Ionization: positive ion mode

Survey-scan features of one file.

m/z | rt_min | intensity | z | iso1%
165.987 | 8.98 | 8.6e0 | - | -
113.014 | 8.99 | 1.5e1 | - | -
389.179 | 9.00 | 2.2e1 | - | -
112.957 | 9.00 | 1.8e1 | - | -
141.957 | 9.01 | 5.6e1 | - | -
171.988 | 9.01 | 1.0e1 | - | -
105.068 | 9.01 | 6.4e1 | 1 | 10
466.218 | 9.01 | 3.8e1 | - | -
139.981 | 9.02 | 2.3e1 | - | -
425.123 | 9.02 | 2.1e1 | - | -
369.159 | 9.04 | 1.5e1 | - | -
199.985 | 9.04 | 1.2e1 | - | -
404.203 | 9.06 | 4.4e1 | - | -
145.929 | 9.06 | 2.6e1 | - | -
389.184 | 9.06 | 2.4e1 | - | -
156.961 | 9.06 | 1.1e1 | - | -
126.961 | 9.06 | 1.0e1 | - | -
410.159 | 9.07 | 5.3e1 | - | -
111.517 | 9.07 | 1.6e1 | - | -
433.236 | 9.07 | 3.7e1 | - | -
149.945 | 9.08 | 9.1e0 | - | -
143.957 | 9.10 | 2.3e1 | - | -
139.988 | 9.11 | 2.7e1 | - | -
157.083 | 9.11 | 1.0e1 | - | -
171.996 | 9.12 | 1.7e1 | - | -
157.998 | 9.12 | 1.5e1 | - | -
795.311 | 9.12 | 1.3e1 | - | -
169.974 | 9.12 | 1.6e1 | - | -
112.517 | 9.16 | 1.0e1 | - | -
171.992 | 9.17 | 1.5e1 | - | -
100.510 | 9.18 | 2.1e1 | - | -
114.972 | 9.18 | 1.4e1 | - | -
199.983 | 9.18 | 9.1e0 | - | -
420.214 | 9.18 | 9.1e0 | - | -
117.960 | 9.18 | 8.9e0 | - | -
143.955 | 9.20 | 1.9e1 | - | -
243.880 | 9.22 | 1.2e1 | - | -
130.007 | 9.22 | 9.0e0 | - | -
117.934 | 9.23 | 1.3e1 | - | -
111.982 | 9.23 | 3.5e1 | - | -
